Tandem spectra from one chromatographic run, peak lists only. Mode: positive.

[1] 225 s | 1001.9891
193.1331; 0.40
278.1028; 0.50
281.0905; 0.42
336.2222; 0.46
362.0648; 0.50
382.2582; 0.53
408.1953; 0.55
415.2485; 0.50
469.9335; 0.46
524.9503; 0.44
555.2670; 0.56
640.5226; 0.41
650.8063; 0.46
667.7581; 0.45
668.2565; 0.51
740.3600; 0.44
752.7391; 0.51
920.5599; 0.45
957.4581; 0.52
958.4645; 0.91
998.5164; 1.00
999.4810; 0.45

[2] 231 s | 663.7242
145.0959; 0.47
163.9925; 0.47
185.1620; 0.49
241.1351; 0.46
282.2025; 0.46
291.1195; 0.46
336.2076; 0.55
343.2072; 1.00
343.3633; 0.50
344.2183; 0.54
349.2100; 0.45
358.2148; 0.46
362.0534; 0.68
367.8539; 0.47
387.1998; 0.58
420.1365; 0.50
445.2427; 0.74
447.0098; 0.46
503.2850; 0.46
594.6819; 0.54
631.3053; 0.45
644.3909; 0.47

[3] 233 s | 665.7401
149.9780; 0.14
198.0616; 0.11
209.1274; 0.12
225.1723; 0.11
299.1838; 0.17
324.0812; 0.14
326.1924; 0.11
343.1758; 0.11
343.2092; 0.25
356.0291; 0.11
356.0592; 0.19
357.2016; 0.17
358.0462; 0.17
358.0688; 0.12
434.5039; 0.12
445.2344; 0.16
454.2120; 0.12
509.7356; 0.12
623.5711; 0.13
638.5713; 0.11
663.3938; 1.00
664.2117; 0.16

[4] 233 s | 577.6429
68.9560; 0.31
99.0795; 0.28
106.0814; 0.34
157.0979; 0.44
163.0463; 0.29
165.0928; 0.30
187.0352; 0.30
201.0410; 0.30
219.1134; 0.29
221.1178; 0.29
239.1529; 0.34
310.2319; 1.00
365.1690; 0.30
386.1190; 0.29
465.1750; 0.29
482.2466; 0.30
505.2313; 0.42
508.2726; 0.37
520.0073; 0.34
528.4994; 0.33
556.6580; 0.29
573.2292; 0.39

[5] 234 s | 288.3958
92.1235; 0.18
105.0673; 0.19
106.0852; 1.00
107.0859; 0.15
126.0880; 0.19
162.9740; 0.15
171.1319; 0.18
175.1508; 0.18
177.0095; 0.15
187.1467; 0.16
211.0364; 0.16
211.1261; 0.17
217.1443; 0.16
219.1353; 0.21
227.1994; 0.81
228.2073; 0.22
229.0761; 0.16
239.1343; 0.16
265.1150; 0.18
270.2409; 0.53
286.1809; 0.16
286.3129; 0.42

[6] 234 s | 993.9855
227.1018; 0.07
239.1712; 0.07
264.1601; 0.08
266.1819; 0.08
268.2116; 0.07
324.1000; 0.09
351.2382; 0.18
480.3038; 0.08
506.2056; 0.15
526.2372; 0.08
585.3834; 0.08
634.9106; 0.09
702.3279; 1.00
703.3336; 0.65
704.3262; 0.17
705.4744; 0.08
730.3126; 0.10
731.3307; 0.16
829.3864; 0.11
829.4330; 0.13
830.3879; 0.08
975.4785; 0.10

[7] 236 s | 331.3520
107.0157; 0.63
133.1022; 0.51
136.9704; 0.51
138.1021; 0.54
143.0751; 0.52
153.1276; 0.69
169.9053; 0.72
171.1134; 0.54
197.9715; 0.59
221.1291; 0.73
237.1349; 0.68
238.0704; 0.54
261.1735; 0.58
269.2613; 0.52
277.2073; 0.79
287.1978; 0.65
293.1360; 0.52
298.1515; 0.67
309.9858; 0.58
315.1868; 0.54
329.1024; 0.74
329.1763; 1.00

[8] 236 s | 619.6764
141.0711; 0.17
165.0694; 0.17
192.0560; 0.16
213.0817; 0.17
240.1811; 0.17
241.1359; 0.31
241.1628; 0.17
242.1409; 0.17
255.1604; 0.23
268.1523; 0.16
273.1733; 0.16
275.2199; 0.17
289.0825; 0.17
299.1732; 0.22
310.2308; 0.18
331.1797; 0.17
335.2158; 1.00
336.0974; 0.16
387.1467; 0.18
402.2150; 0.18
467.2282; 0.20
562.1628; 0.17

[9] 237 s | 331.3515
119.0829; 0.74
120.0772; 0.60
121.0998; 0.66
144.0837; 0.60
163.1043; 0.60
195.0373; 0.71
202.0150; 0.63
203.1393; 0.62
213.1021; 0.63
236.1738; 0.84
272.0076; 0.82
275.1110; 0.62
278.1025; 0.74
282.0618; 0.64
293.1939; 0.62
293.2177; 0.62
298.1824; 0.66
315.1958; 1.00
317.2162; 0.70
326.2239; 0.68
329.0939; 0.73
329.3147; 0.62

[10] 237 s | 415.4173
107.0816; 0.10
111.0429; 0.18
118.0754; 0.11
119.0840; 1.00
120.0860; 0.16
132.9760; 0.10
133.0861; 0.13
135.0791; 0.22
136.0938; 0.11
139.0437; 0.10
178.0856; 0.12
190.0158; 0.14
192.0273; 0.14
194.0218; 0.11
220.0977; 0.11
267.0847; 0.14
304.1110; 0.10
330.0493; 0.10
335.2178; 0.24
342.1878; 0.11
391.6585; 0.11
413.1481; 0.12

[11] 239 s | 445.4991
122.0564; 0.08
138.1162; 0.08
141.0676; 0.12
141.1030; 0.17
143.0610; 0.10
159.0388; 0.08
166.9641; 0.08
182.1044; 0.07
330.1327; 0.10
330.2109; 0.10
332.1010; 0.08
365.1162; 0.16
366.0708; 0.12
366.1096; 1.00
367.1119; 0.18
368.1082; 0.49
369.1081; 0.12
370.1031; 0.10
406.1093; 0.10
415.1064; 0.09
443.1263; 0.22
443.1764; 0.07

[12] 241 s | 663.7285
95.0491; 0.36
109.0549; 0.48
210.1238; 0.43
218.1157; 0.53
237.0791; 0.47
243.1011; 0.40
277.1015; 0.40
289.0252; 0.46
299.1782; 0.55
331.1868; 0.87
335.2197; 1.00
353.1712; 0.67
355.2368; 0.38
357.1957; 0.40
366.0815; 0.44
369.1893; 0.95
370.1879; 0.51
373.2122; 0.36
379.1669; 0.39
387.1955; 0.51
578.2077; 0.40
662.1750; 0.38

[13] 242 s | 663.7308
184.0858; 0.42
230.1460; 0.36
251.0920; 0.63
267.0919; 0.65
277.1808; 0.42
304.1109; 0.38
316.1397; 0.41
333.1758; 0.48
335.2179; 1.00
348.1134; 0.45
351.2052; 0.83
357.2153; 0.65
369.1874; 0.42
387.1987; 0.52
399.0289; 0.38
415.2480; 0.36
431.2158; 0.50
463.2368; 0.38
482.6693; 0.46
503.2818; 0.39
523.1187; 0.42
586.2298; 0.38

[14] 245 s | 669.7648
128.0594; 0.10
134.9797; 0.11
229.1361; 0.10
257.1166; 0.10
292.2375; 0.10
300.1029; 0.11
308.1461; 0.11
335.2174; 0.65
336.2194; 0.37
356.0457; 0.13
357.2021; 1.00
358.0576; 0.15
358.2009; 0.44
359.2086; 0.16
360.0677; 0.38
362.0821; 0.11
363.2659; 0.10
370.1888; 0.10
420.1813; 0.12
449.2464; 0.12
492.2332; 0.10
649.4770; 0.10

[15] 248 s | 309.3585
95.0434; 0.08
97.1028; 0.07
137.0947; 0.08
155.1056; 0.09
158.0443; 0.06
165.0895; 0.10
170.9628; 0.06
179.1098; 0.08
179.1363; 0.09
189.1240; 0.09
207.1376; 0.13
208.1369; 0.09
230.1192; 0.07
231.1739; 0.08
245.1859; 0.15
255.1806; 0.07
263.2008; 0.07
273.1809; 0.13
274.1863; 0.06
275.1246; 0.06
291.1946; 1.00
292.1989; 0.15

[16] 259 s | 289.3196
95.0530; 0.34
105.0693; 0.28
106.0854; 0.31
107.0446; 0.27
129.0657; 0.28
131.0788; 0.29
140.1020; 0.28
144.1054; 0.31
165.1089; 0.27
177.0545; 0.30
195.0848; 0.27
220.9312; 0.42
227.2054; 0.34
230.0407; 0.29
244.9569; 0.29
250.1632; 0.26
252.1245; 0.27
254.9379; 0.29
255.1702; 0.27
273.1841; 0.36
273.2136; 0.49
274.2142; 1.00

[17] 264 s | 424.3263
108.0786; 0.07
122.0959; 0.44
123.0787; 0.07
131.0832; 0.07
184.1213; 0.08
191.0677; 0.08
192.9011; 0.08
196.0421; 0.07
217.0799; 0.07
225.0137; 0.08
346.1308; 0.06
348.3035; 0.07
349.1862; 0.09
363.1678; 0.07
367.1983; 0.06
393.0584; 0.07
399.2007; 0.07
404.1776; 0.07
405.0522; 0.07
421.2564; 0.07
422.0593; 0.07
422.1176; 1.00

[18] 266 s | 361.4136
129.0263; 0.12
145.1033; 0.13
156.0621; 0.12
189.1254; 0.13
192.0509; 0.11
194.0830; 0.11
205.0487; 0.11
207.1008; 0.11
211.1319; 0.17
265.1540; 0.13
272.1001; 0.16
297.1909; 0.16
315.1897; 0.28
317.2079; 0.19
322.0822; 0.39
323.0919; 0.13
324.0880; 0.58
326.0845; 0.13
343.2200; 0.19
345.1984; 0.15
359.1164; 0.13
359.2196; 1.00

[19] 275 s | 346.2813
129.0703; 0.08
131.0649; 0.08
131.0877; 0.09
141.1234; 0.09
147.9937; 0.08
169.0999; 0.09
193.1858; 0.08
215.1231; 0.11
223.0540; 0.09
232.1400; 0.09
238.1077; 0.08
273.1809; 0.08
292.1256; 0.08
292.1971; 0.08
300.1929; 0.07
309.2477; 0.08
310.0425; 0.08
310.1317; 1.00
310.2808; 0.07
311.1348; 0.29
312.1272; 0.31
327.2892; 0.08

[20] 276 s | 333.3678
115.0126; 0.22
123.1096; 0.22
204.1123; 0.34
204.1334; 0.22
206.1169; 0.22
210.0490; 0.22
215.1434; 0.24
219.0720; 0.22
230.1253; 0.21
231.1830; 0.26
232.0218; 0.23
258.1952; 0.23
260.1299; 0.24
263.0714; 0.21
275.0421; 0.30
279.0960; 0.22
280.8106; 0.22
314.1939; 0.24
331.1898; 1.00
331.2201; 0.23
331.2567; 0.22
331.3033; 0.46

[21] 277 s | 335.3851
123.0808; 0.07
157.0926; 0.07
161.0905; 0.07
166.0937; 0.07
190.0595; 0.06
195.0958; 0.07
211.1057; 0.07
249.1350; 0.07
255.2047; 0.11
257.9706; 0.12
258.2717; 0.09
266.1363; 0.08
275.1277; 0.08
283.2081; 0.08
296.0083; 0.07
301.2156; 0.16
307.9646; 0.07
316.1507; 0.07
316.1931; 0.11
317.2040; 0.15
319.2272; 0.31
333.2003; 1.00

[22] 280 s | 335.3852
111.1175; 0.12
123.0565; 0.12
151.0812; 0.17
168.0922; 0.11
181.0588; 0.12
189.1663; 0.11
193.0844; 0.13
194.1243; 0.13
203.1395; 0.12
214.8398; 0.12
214.9119; 0.17
235.1050; 0.13
235.1294; 0.15
247.0259; 0.12
260.1297; 0.14
288.2072; 0.12
301.2150; 0.19
315.1880; 0.14
317.2002; 0.18
319.2261; 0.19
320.2191; 0.16
333.2012; 1.00

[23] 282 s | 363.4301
109.1008; 0.13
112.9542; 0.20
141.1235; 0.12
155.1041; 0.13
169.1207; 0.14
181.1072; 0.12
205.0619; 0.13
211.0626; 0.13
227.0180; 0.13
283.2114; 0.15
286.3056; 0.19
288.1232; 0.13
299.1938; 0.45
300.2013; 0.13
317.2075; 1.00
318.2118; 0.30
324.1006; 0.12
327.0985; 0.19
345.2342; 0.58
346.2443; 0.19
354.3641; 0.15
361.2327; 0.14

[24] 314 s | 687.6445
101.1200; 0.63
180.1419; 0.64
321.2164; 0.65
325.1706; 0.90
331.1851; 0.67
340.0133; 0.65
343.1096; 0.74
357.1452; 0.85
372.0565; 0.81
385.0486; 0.65
462.2024; 0.72
528.8656; 0.81
553.2365; 0.65
555.2852; 0.95
561.3950; 0.80
584.7535; 0.83
624.1230; 0.65
643.4177; 0.68
669.2842; 1.00
670.2808; 0.72
684.7667; 0.68
685.3427; 0.68

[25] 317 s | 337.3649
101.0019; 0.26
107.0818; 0.35
145.0195; 0.28
193.1085; 0.26
199.0401; 0.28
209.1534; 0.25
233.8441; 0.28
234.1911; 0.29
253.1590; 0.26
259.2763; 0.42
260.9138; 0.28
261.1388; 0.30
272.1495; 0.28
280.0711; 0.31
281.2612; 0.26
282.2230; 0.32
289.9534; 0.25
290.9232; 0.28
295.1502; 0.32
300.1001; 0.27
319.1549; 0.30
335.2181; 1.00

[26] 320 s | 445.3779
51.0318; 0.08
97.9673; 0.08
102.0187; 0.08
122.0560; 0.08
124.0613; 0.12
129.0497; 0.08
131.0852; 0.10
136.1086; 0.07
138.0881; 0.10
139.0847; 1.00
140.0869; 0.20
141.0478; 0.07
236.9726; 0.09
260.0524; 0.07
301.2136; 0.10
335.7623; 0.08
341.0147; 0.08
409.1730; 0.08
412.0097; 0.13
442.1595; 0.08
443.1042; 0.14
443.1366; 0.33

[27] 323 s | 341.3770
121.0630; 0.24
125.0558; 0.25
143.0804; 0.27
162.9701; 0.30
175.1167; 0.24
203.0992; 0.29
231.1772; 0.30
240.9318; 0.33
240.9966; 0.29
241.0553; 0.24
245.0819; 0.28
265.1768; 0.26
273.2042; 0.28
289.7739; 0.28
300.7589; 0.31
313.1688; 0.30
323.1976; 0.56
325.2102; 0.82
326.2156; 0.49
337.0041; 0.24
337.1320; 0.33
339.2636; 1.00

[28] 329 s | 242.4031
85.9825; 0.58
105.0665; 0.60
127.9784; 0.65
137.1383; 0.54
162.9757; 1.00
163.1478; 0.58
166.0348; 0.49
167.1546; 0.90
177.1895; 0.60
179.1256; 0.76
180.9759; 0.49
182.9374; 0.57
196.0977; 0.60
207.1121; 0.72

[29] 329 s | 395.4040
91.0191; 0.07
96.0801; 0.07
103.0558; 0.07
105.0653; 0.07
122.0939; 0.08
138.9712; 0.07
143.0846; 0.08
169.0093; 0.08
194.0690; 0.07
196.0894; 0.07
227.9301; 0.10
235.1296; 0.07
261.0742; 0.07
315.1914; 0.09
319.2214; 1.00
320.2245; 0.10
356.7350; 0.07
357.1485; 0.08
358.2097; 0.07
360.2424; 0.08
379.3571; 0.07
393.2012; 0.14

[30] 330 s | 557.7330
95.0842; 0.47
125.1002; 0.46
131.0900; 0.45
137.1337; 0.48
141.0951; 0.54
169.1000; 0.67
173.1317; 0.57
197.1288; 0.81
221.1267; 0.50
233.1963; 0.51
234.1514; 0.45
279.2268; 0.83
291.2294; 0.45
317.2385; 0.56
331.2584; 0.53
355.3011; 0.52
374.3149; 0.70
380.7151; 0.48
521.4310; 1.00
528.4993; 0.56
539.4504; 0.68
540.4564; 0.55

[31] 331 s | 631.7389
254.0854; 0.07
316.0911; 0.07
317.1770; 0.93
318.1841; 0.13
319.2222; 0.16
319.2794; 0.07
320.2294; 0.13
333.2067; 0.14
335.1876; 1.00
336.1925; 0.12
336.2542; 0.08
338.2654; 0.09
339.1870; 0.07
353.1985; 0.23
354.2017; 0.19
565.2209; 0.07
595.4042; 0.32
596.4095; 0.13
613.4124; 0.33
614.4185; 0.12
629.1407; 0.17
629.3455; 0.15

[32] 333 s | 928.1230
317.1772; 1.00
318.1829; 0.21
335.1886; 0.64
336.1933; 0.18
337.1903; 0.04
339.1860; 0.07
341.2035; 0.16
353.1979; 0.53
354.2033; 0.14
358.2029; 0.05
411.1520; 0.04
595.4028; 0.11
613.4084; 0.11
614.4221; 0.10
631.4254; 0.94
631.5658; 0.04
632.4257; 0.41
633.4297; 0.18
634.4286; 0.06
635.4141; 0.08
636.4209; 0.04
637.4384; 0.06

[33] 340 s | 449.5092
91.0515; 0.20
119.0871; 0.23
135.0124; 0.23
137.1094; 0.20
139.0847; 0.35
158.9589; 0.20
233.9202; 0.22
269.0891; 0.21
293.2057; 0.45
321.3056; 0.21
331.1779; 0.21
336.1024; 0.32
346.1385; 0.20
354.1434; 0.21
358.1914; 0.26
371.0328; 0.25
373.1312; 0.23
401.2032; 0.33
406.1083; 0.22
446.1572; 0.26
447.1365; 1.00
447.3623; 0.21

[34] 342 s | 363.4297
105.0696; 0.03
129.0714; 0.03
139.0278; 0.04
141.0480; 0.03
171.1140; 0.03
175.0019; 0.03
176.1506; 0.03
196.0638; 0.05
233.1510; 0.03
261.0105; 0.03
266.1532; 0.03
279.0733; 0.03
288.1268; 0.05
317.2044; 0.04
318.2055; 0.03
320.0757; 0.04
324.1061; 0.04
327.1413; 0.03
338.0974; 0.03
341.1669; 0.03
361.1891; 0.05
361.2341; 1.00

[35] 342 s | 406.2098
127.0306; 0.71
136.1106; 0.34
141.0929; 0.40
142.0589; 0.33
143.0852; 0.33
157.0432; 0.40
177.1078; 0.37
192.1505; 0.38
229.0735; 0.40
288.1101; 0.33
293.1378; 0.43
298.1320; 0.35
301.0124; 0.53
302.7777; 0.36
325.3201; 0.43
330.1071; 0.33
330.9268; 0.36
341.2014; 0.40
370.8722; 0.46
388.0416; 0.33
401.9731; 0.40
404.0081; 1.00

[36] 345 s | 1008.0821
159.1193; 0.74
195.0265; 0.98
275.0422; 0.83
315.1873; 0.89
331.7861; 0.85
376.1860; 1.00
394.2269; 0.96
513.1421; 0.83
544.1752; 0.70
590.9908; 0.79
633.1570; 0.70
635.2366; 0.72
638.2340; 0.72
697.3666; 0.70
708.4553; 0.75
786.9835; 0.77
846.8879; 0.75
874.2916; 0.70
917.7134; 0.75
927.7225; 0.72
965.5296; 0.85
973.9440; 0.72

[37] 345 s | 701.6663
187.0732; 0.32
279.1924; 0.41
289.1202; 0.30
363.2463; 1.00
364.2521; 0.48
428.0451; 0.32
433.2354; 0.35
456.2437; 0.37
472.7202; 0.31
510.3513; 0.30
537.2410; 1.00
538.2473; 0.35
555.2886; 0.36
556.2966; 0.39
582.2488; 0.30
600.2957; 0.68
601.2986; 0.52
628.2779; 0.33
629.2738; 0.34
683.3097; 0.60
684.2896; 0.33
698.2925; 0.35

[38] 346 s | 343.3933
123.0766; 0.18
129.0568; 0.21
159.1144; 0.20
172.0920; 0.18
176.2085; 0.20
178.0781; 0.18
194.1135; 0.29
223.1730; 0.22
238.1219; 0.22
263.0780; 0.19
263.1349; 0.18
265.0568; 0.19
309.0414; 0.21
314.0566; 0.19
314.1695; 0.22
321.1414; 0.21
325.2111; 1.00
326.2169; 0.37
327.1971; 0.19
329.7309; 0.18
341.1148; 0.18
341.2081; 0.35

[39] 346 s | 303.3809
91.0534; 0.43
115.0532; 0.49
117.0676; 0.51
119.0819; 0.37
120.0875; 0.37
121.0987; 0.57
123.0766; 0.36
133.0956; 0.47
145.0985; 0.46
149.0923; 0.54
159.1144; 1.00
161.0921; 0.60
169.0961; 0.61
173.0977; 0.39
201.1680; 0.36
203.1380; 0.41
205.1230; 0.47
243.1773; 0.37
257.1912; 0.68
266.1626; 0.37
275.0655; 0.37
285.2213; 0.45

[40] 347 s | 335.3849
135.0753; 0.35
135.1002; 0.04
157.1203; 0.06
198.1165; 0.04
199.1860; 0.04
206.1257; 1.00
207.1257; 0.12
217.1927; 0.04
222.1724; 0.04
234.1550; 0.12
235.1277; 0.05
235.2018; 0.08
238.1173; 0.06
245.2264; 0.05
258.2740; 0.08
263.2324; 0.04
277.1019; 0.04
277.2108; 0.06
280.2579; 0.05
312.7004; 0.04
319.1920; 0.04
333.2044; 0.18

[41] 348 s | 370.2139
108.0910; 0.05
109.1008; 0.05
133.1025; 0.04
145.9890; 0.04
167.0389; 0.05
177.9798; 0.05
184.0592; 0.05
212.0262; 0.06
291.1925; 0.06
292.1563; 0.05
293.2058; 1.00
294.2154; 0.07
295.2215; 0.04
299.0771; 0.05
327.1896; 0.05
328.1934; 0.07
332.1560; 0.04
333.8480; 0.04
341.2011; 0.05
349.1917; 0.04
368.0299; 0.10
368.2514; 0.05

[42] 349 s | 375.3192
139.1143; 0.04
148.9585; 0.04
153.0663; 0.04
154.9998; 0.04
221.0850; 0.04
227.0492; 0.05
253.2125; 0.05
269.1506; 0.05
277.2231; 0.10
280.1007; 0.04
280.2585; 0.04
293.0887; 0.04
293.2072; 1.00
294.2126; 0.15
300.1058; 0.07
302.1022; 0.04
313.0909; 0.05
319.2718; 0.04
337.0942; 0.04
339.1987; 0.04
373.0548; 0.04
373.1372; 0.07

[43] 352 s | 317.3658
115.0317; 0.05
115.0552; 0.05
132.0805; 0.05
145.1021; 0.06
162.9718; 0.13
168.0946; 0.05
172.1172; 0.06
193.1000; 0.09
217.1655; 0.06
233.1525; 0.06
243.1975; 0.05
244.1021; 0.06
267.0753; 0.07
272.1360; 0.05
278.1560; 0.06
289.6854; 0.06
299.1989; 0.06
301.2127; 0.21
301.2486; 0.07
302.2163; 0.06
315.0232; 0.09
315.1891; 1.00

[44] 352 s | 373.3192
57.9054; 0.02
108.0971; 0.02
127.0325; 0.02
166.0887; 0.03
197.0378; 0.03
198.0598; 0.02
207.1894; 0.03
221.0466; 0.02
252.0771; 0.02
274.1320; 0.03
277.2155; 0.08
293.1125; 0.02
293.2070; 1.00
294.2108; 0.15
295.2119; 0.03
300.1045; 0.02
317.1812; 0.02
332.3153; 0.03
336.0893; 0.04
338.0816; 0.03
338.1095; 0.05
371.1625; 0.12

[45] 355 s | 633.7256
103.0397; 0.07
119.0918; 0.06
136.9706; 0.06
193.1250; 0.06
241.1138; 0.07
293.0582; 0.06
317.2066; 1.00
318.2112; 0.88
319.2209; 0.12
333.1705; 0.11
336.2200; 0.07
337.1645; 0.07
337.4130; 0.06
339.1882; 0.98
340.1957; 0.34
341.1997; 0.10
343.2245; 0.08
357.1938; 0.08
361.2222; 0.06
613.4008; 0.07
614.4186; 0.15
632.1946; 0.10

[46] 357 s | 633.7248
150.0876; 0.08
207.0985; 0.11
236.9547; 0.09
253.1462; 0.07
269.9446; 0.08
275.2072; 0.07
293.1992; 0.08
296.1524; 0.07
317.2075; 1.00
318.2089; 0.74
319.2180; 0.23
320.2121; 0.16
335.2145; 0.13
336.2191; 0.12
339.1880; 0.59
340.2046; 0.21
344.1827; 0.09
358.2099; 0.07
461.1246; 0.07
614.4210; 0.09
631.1810; 0.11
631.4218; 0.07

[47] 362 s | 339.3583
123.0125; 0.63
149.1335; 0.48
151.1131; 0.45
187.1413; 0.50
188.0788; 0.56
203.2049; 0.43
209.1014; 0.55
225.1450; 0.54
235.1388; 0.45
247.1512; 0.55
258.2735; 0.86
259.2193; 0.45
263.1230; 1.00
277.2128; 0.46
291.1945; 0.52
295.1465; 0.48
311.2700; 0.48
316.7244; 0.46
319.1866; 0.45
321.2054; 0.46
333.1757; 0.61
337.2851; 0.43

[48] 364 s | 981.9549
50.9992; 0.67
163.0614; 0.84
244.1355; 0.84
293.0615; 0.93
294.2413; 0.67
315.1999; 0.82
333.1698; 0.66
345.0801; 0.69
435.2172; 0.72
557.2398; 0.67
559.1484; 0.67
642.1558; 0.82
661.3055; 0.67
673.4260; 0.81
687.3568; 0.67
690.2230; 0.85
710.4266; 0.79
731.3414; 0.76
917.3336; 0.82
937.8527; 0.78
953.4756; 0.66
978.5598; 1.00

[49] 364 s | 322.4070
109.0972; 0.07
119.0440; 0.05
131.0831; 0.05
138.0859; 0.05
156.1142; 0.05
165.1566; 0.04
171.1189; 0.04
177.1578; 0.04
207.1522; 0.05
221.2419; 0.04
224.8525; 0.04
244.2568; 0.04
252.0392; 0.05
258.2751; 0.04
258.9919; 0.04
265.1117; 0.05
277.2127; 0.06
281.1040; 0.04
287.2421; 0.04
305.2488; 0.04
320.1298; 0.04
320.2538; 1.00

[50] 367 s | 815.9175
113.0175; 0.92
128.0618; 0.60
137.0637; 0.66
150.0582; 0.82
150.0899; 0.75
189.1308; 0.68
309.0901; 0.64
315.0091; 0.67
320.2555; 0.60
321.2588; 1.00
357.2313; 0.66
359.1669; 0.60
400.1671; 0.66
404.0854; 0.62
419.1667; 0.62
419.2237; 0.67
479.1401; 0.64
482.1631; 0.66
491.0645; 0.75
519.0544; 0.68
523.0969; 0.73
524.4017; 0.66

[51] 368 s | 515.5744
138.0673; 0.83
195.1210; 0.55
203.1198; 0.54
208.1329; 0.55
225.1719; 0.50
290.1057; 0.59
305.0665; 0.58
320.2592; 0.72
364.9977; 0.58
383.6556; 0.48
388.0958; 0.50
391.2813; 0.61
412.4923; 0.48
419.1750; 0.48
428.0822; 0.53
438.0572; 0.54
450.0486; 0.57
463.1007; 0.58
486.0378; 0.50
493.2055; 0.48
502.1096; 0.49
513.1543; 1.00

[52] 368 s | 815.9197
48.9444; 0.36
180.0803; 0.34
191.0732; 0.40
219.1339; 0.40
262.9713; 0.35
288.9275; 0.38
291.1877; 0.38
320.2536; 1.00
376.2169; 0.42
383.0985; 0.37
402.1747; 0.38
417.1365; 0.38
439.1447; 0.34
447.1660; 0.39
475.2804; 0.34
553.3249; 0.38
569.2912; 0.39
711.6472; 0.37
739.1161; 0.37
757.1737; 0.36
779.5215; 0.35
814.2296; 0.35

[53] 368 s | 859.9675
141.0690; 0.56
150.0851; 0.52
195.1182; 0.49
199.1130; 0.49
260.1171; 0.52
281.2809; 0.54
308.1989; 0.47
319.2151; 0.49
335.2636; 0.51
398.2550; 0.51
416.1658; 0.49
431.6631; 0.54
441.1192; 0.47
443.0688; 0.52
459.3233; 0.53
480.1818; 0.54
560.1230; 0.47
612.1705; 0.49
788.4578; 0.49
821.3729; 0.54
856.3928; 0.49
857.4786; 1.00

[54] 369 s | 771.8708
199.1088; 0.18
226.9494; 0.15
291.9665; 0.16
302.1169; 0.17
320.2535; 1.00
351.2166; 0.18
352.2108; 0.22
371.1866; 0.16
372.1648; 0.15
372.2544; 0.17
389.1675; 0.17
441.0742; 0.17
441.2472; 0.16
444.0686; 0.20
466.1211; 0.14
498.8976; 0.17
499.1768; 0.15
555.5234; 0.17
563.1469; 0.15
591.2050; 0.15
729.4288; 0.16
769.4769; 0.36

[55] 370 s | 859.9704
197.9555; 0.51
240.1112; 0.38
262.0757; 0.41
301.2114; 0.41
320.2654; 0.58
321.1669; 0.45
330.2049; 0.46
339.0531; 0.41
400.1808; 1.00
415.0593; 0.39
419.2207; 0.48
429.2779; 0.45
442.0526; 0.68
442.1070; 0.40
471.6533; 0.44
648.7847; 0.41
698.6088; 0.46
763.0616; 0.39
773.1477; 0.42
799.3415; 0.42
842.7252; 0.42
857.4548; 0.41

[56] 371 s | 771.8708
149.0947; 0.19
171.1164; 0.24
193.0532; 0.21
257.2051; 0.33
313.1510; 0.21
313.2813; 0.27
320.2544; 1.00
337.2048; 0.27
355.3311; 0.18
389.2159; 0.22
402.7149; 0.19
433.2546; 0.19
469.2744; 0.20
474.0303; 0.35
497.0398; 0.19
569.2932; 0.26
576.0098; 0.19
661.0604; 0.20
685.3913; 0.19
748.3193; 0.24
752.2653; 0.19
769.4762; 0.78

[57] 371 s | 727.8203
194.0553; 0.54
194.1190; 0.64
204.0881; 0.65
245.1222; 0.60
247.1169; 0.69
287.1075; 0.56
300.7000; 0.65
321.2555; 1.00
336.2081; 0.69
337.2450; 0.65
342.1113; 0.65
349.2140; 0.55
369.1876; 0.55
371.1660; 0.66
372.1449; 0.56
384.1293; 0.58
401.1884; 0.72
457.8790; 0.56
505.7904; 0.65
519.2452; 0.61
671.6978; 0.55
724.1140; 0.55

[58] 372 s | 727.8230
156.1191; 0.49
166.1323; 0.38
178.8860; 0.41
186.0757; 0.46
199.1011; 0.35
245.1221; 0.43
257.2127; 0.38
320.2523; 1.00
405.1140; 0.35
412.1730; 0.39
427.2509; 0.35
434.0951; 0.37
494.1470; 0.40
531.7424; 0.35
713.7239; 0.39
720.2399; 0.38
720.3306; 0.39
725.1181; 0.57
725.1858; 0.35
725.2288; 0.43
725.3629; 0.36
726.2931; 0.54

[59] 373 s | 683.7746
133.0528; 0.93
155.0866; 0.93
180.0562; 1.00
199.0961; 0.75
205.1581; 0.95
243.1199; 0.78
253.1429; 0.76
290.0886; 0.80
315.1947; 0.83
324.6594; 0.85
343.2182; 0.78
357.2538; 0.78
396.3116; 0.78
412.0437; 0.93
418.3279; 0.83
460.7101; 0.88
541.1854; 0.81
546.0845; 0.76
559.0826; 0.78
662.7543; 0.90
681.3077; 0.88
681.3441; 0.83

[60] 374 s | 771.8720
185.1354; 0.25
188.1063; 0.28
317.2036; 0.56
333.1761; 0.24
376.0977; 0.26
383.2353; 0.24
402.1830; 0.24
410.0595; 0.28
411.1562; 0.24
412.0726; 0.30
426.0555; 0.23
434.1020; 0.22
477.2437; 0.22
490.9020; 0.22
499.1540; 0.26
579.3675; 0.24
611.1673; 0.22
639.8947; 0.22
690.4331; 0.29
723.4431; 0.23
768.2466; 0.26
769.4724; 1.00

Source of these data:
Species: Cyanobacteria
Mass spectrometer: maXis
Preparation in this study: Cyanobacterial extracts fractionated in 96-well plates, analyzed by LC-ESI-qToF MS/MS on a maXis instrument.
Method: LC-ESI-qToF MS/MS, maXis
Title: Cyanobacteria
Accession: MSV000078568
